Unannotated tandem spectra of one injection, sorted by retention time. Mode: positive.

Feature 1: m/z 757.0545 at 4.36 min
	[87.047, 0.456]
	[89.063, 1.000]
	[90.066, 0.092]
	[102.070, 0.180]
	[124.082, 0.338]
	[133.088, 0.772]
	[144.077, 0.198]
	[145.026, 0.076]
	[146.095, 0.153]
	[155.098, 0.187]
	[166.090, 0.072]
	[168.108, 0.202]
	[177.110, 0.698]
	[178.118, 0.081]
	[188.104, 0.115]
	[199.124, 0.250]
	[219.115, 0.096]
	[221.135, 0.154]
	[243.147, 0.078]
	[265.166, 0.080]
	[277.097, 0.085]
	[283.175, 0.081]
	[287.161, 0.078]
	[297.122, 0.253]
	[451.199, 0.072]
	[583.249, 0.395]
	[584.247, 0.114]
	[584.256, 0.120]

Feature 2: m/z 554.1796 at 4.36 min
	[80.058, 0.320]
	[87.047, 0.180]
	[89.063, 0.860]
	[90.066, 0.041]
	[102.071, 0.326]
	[111.076, 0.049]
	[113.064, 0.033]
	[117.092, 0.062]
	[124.082, 0.369]
	[131.073, 0.059]
	[133.087, 1.000]
	[134.091, 0.076]
	[144.077, 0.073]
	[146.094, 0.290]
	[155.101, 0.190]
	[166.090, 0.135]
	[168.107, 0.202]
	[175.093, 0.066]
	[177.113, 0.524]
	[188.104, 0.083]
	[190.119, 0.057]
	[199.124, 0.129]
	[207.789, 0.055]
	[219.116, 0.033]
	[221.137, 0.220]
	[243.146, 0.051]
	[265.163, 0.072]
	[283.168, 0.050]

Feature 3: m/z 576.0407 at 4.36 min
	[80.059, 0.167]
	[87.047, 0.189]
	[89.064, 1.000]
	[102.071, 0.297]
	[117.093, 0.109]
	[124.082, 0.294]
	[133.066, 0.071]
	[133.088, 0.925]
	[144.078, 0.204]
	[146.096, 0.285]
	[155.101, 0.158]
	[164.104, 0.075]
	[166.091, 0.161]
	[168.107, 0.194]
	[177.112, 0.449]
	[188.103, 0.161]
	[190.119, 0.068]
	[199.124, 0.185]
	[210.117, 0.164]
	[221.138, 0.133]
	[232.125, 0.104]
	[243.145, 0.074]
	[251.077, 0.079]
	[254.142, 0.129]
	[265.159, 0.072]
	[283.170, 0.077]
	[481.253, 0.083]
	[572.885, 0.071]

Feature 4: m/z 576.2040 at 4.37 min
	[80.058, 0.174]
	[87.047, 0.164]
	[89.063, 0.838]
	[102.071, 0.327]
	[111.075, 0.056]
	[117.093, 0.092]
	[124.083, 0.389]
	[131.072, 0.083]
	[133.087, 1.000]
	[134.090, 0.072]
	[144.078, 0.191]
	[146.095, 0.352]
	[155.100, 0.237]
	[164.103, 0.035]
	[166.089, 0.154]
	[168.107, 0.148]
	[175.095, 0.096]
	[177.112, 0.560]
	[188.104, 0.196]
	[190.122, 0.096]
	[193.112, 0.062]
	[199.126, 0.101]
	[210.117, 0.076]
	[221.136, 0.213]
	[232.127, 0.094]
	[243.148, 0.068]
	[254.144, 0.101]
	[265.162, 0.083]

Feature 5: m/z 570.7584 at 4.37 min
	[80.059, 0.210]
	[87.047, 0.149]
	[89.063, 0.879]
	[102.071, 0.427]
	[107.073, 0.065]
	[111.077, 0.049]
	[117.093, 0.054]
	[124.082, 0.512]
	[131.070, 0.040]
	[133.087, 1.000]
	[144.078, 0.154]
	[146.095, 0.452]
	[155.101, 0.218]
	[166.090, 0.108]
	[168.107, 0.162]
	[175.091, 0.055]
	[177.112, 0.681]
	[188.103, 0.068]
	[199.126, 0.118]
	[210.118, 0.069]
	[221.136, 0.197]
	[229.811, 0.044]
	[233.070, 0.045]
	[243.148, 0.067]
	[254.139, 0.042]
	[265.160, 0.062]
	[279.819, 0.040]
	[518.319, 0.052]

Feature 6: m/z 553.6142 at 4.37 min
	[80.058, 0.389]
	[87.048, 0.228]
	[89.063, 0.953]
	[102.071, 0.348]
	[117.092, 0.076]
	[124.083, 0.646]
	[131.071, 0.061]
	[133.087, 1.000]
	[134.092, 0.078]
	[146.096, 0.346]
	[155.102, 0.343]
	[166.094, 0.086]
	[168.109, 0.200]
	[175.094, 0.084]
	[177.057, 0.085]
	[177.113, 0.558]
	[178.119, 0.084]
	[188.103, 0.093]
	[190.118, 0.090]
	[199.126, 0.219]
	[207.053, 0.081]
	[212.132, 0.069]
	[219.122, 0.054]
	[221.137, 0.210]
	[232.130, 0.050]
	[243.150, 0.070]
	[415.241, 0.055]
	[493.191, 0.049]

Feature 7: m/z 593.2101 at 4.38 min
	[80.059, 0.300]
	[87.048, 0.115]
	[89.064, 1.000]
	[90.066, 0.056]
	[102.071, 0.510]
	[117.094, 0.090]
	[124.084, 0.623]
	[131.071, 0.064]
	[133.087, 0.988]
	[134.091, 0.069]
	[137.066, 0.057]
	[144.079, 0.103]
	[146.096, 0.423]
	[149.090, 0.060]
	[155.102, 0.168]
	[164.106, 0.059]
	[166.091, 0.180]
	[168.108, 0.193]
	[177.113, 0.604]
	[178.115, 0.094]
	[188.100, 0.142]
	[190.120, 0.149]
	[199.130, 0.061]
	[210.115, 0.090]
	[221.138, 0.219]
	[232.130, 0.126]
	[235.796, 0.076]
	[243.149, 0.100]

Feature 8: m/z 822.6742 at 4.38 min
	[87.046, 0.120]
	[89.063, 0.590]
	[102.069, 0.156]
	[113.062, 0.126]
	[117.092, 0.168]
	[124.084, 0.287]
	[133.088, 1.000]
	[166.088, 0.159]
	[177.112, 0.515]
	[188.107, 0.141]
	[199.125, 0.512]
	[210.122, 0.123]
	[219.126, 0.147]
	[221.136, 0.512]
	[232.127, 0.183]
	[243.146, 0.165]
	[265.162, 0.338]
	[280.139, 0.114]
	[283.180, 0.132]
	[353.218, 0.129]
	[453.654, 0.123]
	[523.494, 0.108]
	[544.471, 0.111]
	[683.385, 0.108]
	[818.285, 0.114]
	[818.653, 0.114]
	[819.659, 0.132]
	[820.458, 0.132]

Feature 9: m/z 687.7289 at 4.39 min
	[80.059, 0.194]
	[87.049, 0.216]
	[89.063, 0.613]
	[102.071, 0.261]
	[117.093, 0.068]
	[124.083, 0.435]
	[131.073, 0.056]
	[133.088, 1.000]
	[134.091, 0.132]
	[144.077, 0.122]
	[146.095, 0.193]
	[155.101, 0.131]
	[160.085, 0.049]
	[166.091, 0.142]
	[168.107, 0.207]
	[177.112, 0.454]
	[188.104, 0.092]
	[191.769, 0.074]
	[199.123, 0.147]
	[207.051, 0.055]
	[210.112, 0.071]
	[212.132, 0.063]
	[221.140, 0.246]
	[232.129, 0.088]
	[235.790, 0.098]
	[243.147, 0.106]
	[265.163, 0.105]
	[679.388, 0.053]

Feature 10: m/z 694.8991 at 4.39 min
	[80.059, 0.385]
	[87.048, 0.259]
	[89.063, 0.922]
	[102.071, 0.284]
	[117.092, 0.155]
	[124.082, 0.278]
	[131.071, 0.115]
	[133.089, 1.000]
	[144.077, 0.288]
	[146.095, 0.451]
	[155.105, 0.181]
	[166.093, 0.152]
	[168.109, 0.273]
	[177.112, 0.791]
	[188.104, 0.166]
	[190.119, 0.090]
	[199.126, 0.216]
	[221.136, 0.341]
	[232.129, 0.208]
	[243.151, 0.088]
	[254.146, 0.146]
	[265.160, 0.084]
	[276.154, 0.104]
	[613.333, 0.086]
	[692.390, 0.120]
	[692.889, 0.084]
	[693.226, 0.112]
	[693.370, 0.099]

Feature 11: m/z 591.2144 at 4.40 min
	[80.059, 0.223]
	[87.048, 0.248]
	[89.063, 0.889]
	[102.071, 0.332]
	[111.073, 0.048]
	[117.093, 0.074]
	[124.083, 0.426]
	[131.072, 0.054]
	[133.088, 1.000]
	[134.092, 0.062]
	[144.079, 0.084]
	[146.096, 0.318]
	[155.101, 0.225]
	[164.106, 0.049]
	[166.092, 0.092]
	[168.107, 0.187]
	[175.096, 0.078]
	[177.113, 0.640]
	[188.103, 0.116]
	[190.120, 0.074]
	[199.126, 0.190]
	[210.115, 0.078]
	[221.138, 0.257]
	[232.130, 0.072]
	[243.149, 0.112]
	[254.144, 0.044]
	[265.162, 0.065]
	[283.173, 0.054]

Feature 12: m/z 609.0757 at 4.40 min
	[80.060, 0.208]
	[87.048, 0.287]
	[89.064, 1.000]
	[102.071, 0.363]
	[117.094, 0.111]
	[124.084, 0.428]
	[131.073, 0.072]
	[133.088, 0.760]
	[146.095, 0.197]
	[149.088, 0.084]
	[155.102, 0.146]
	[159.102, 0.080]
	[166.092, 0.224]
	[168.109, 0.190]
	[175.096, 0.081]
	[177.113, 0.457]
	[188.102, 0.083]
	[199.127, 0.092]
	[207.054, 0.057]
	[210.116, 0.089]
	[221.135, 0.150]
	[222.143, 0.053]
	[232.128, 0.094]
	[237.136, 0.054]
	[243.150, 0.074]
	[254.140, 0.057]
	[276.154, 0.079]
	[283.173, 0.072]

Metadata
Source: Homo sapiens
Mass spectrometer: impact
Preparation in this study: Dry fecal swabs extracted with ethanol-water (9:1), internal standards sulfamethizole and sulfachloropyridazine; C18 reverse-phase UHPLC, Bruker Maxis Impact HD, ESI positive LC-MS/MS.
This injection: material: feces; time: day 6; clinical group: healthy; method: C18 reverse phase, ESI positive, Maxis Impact HD; extract: ethanol-water (9:1)
Project: Malawi Legume Study
MassIVE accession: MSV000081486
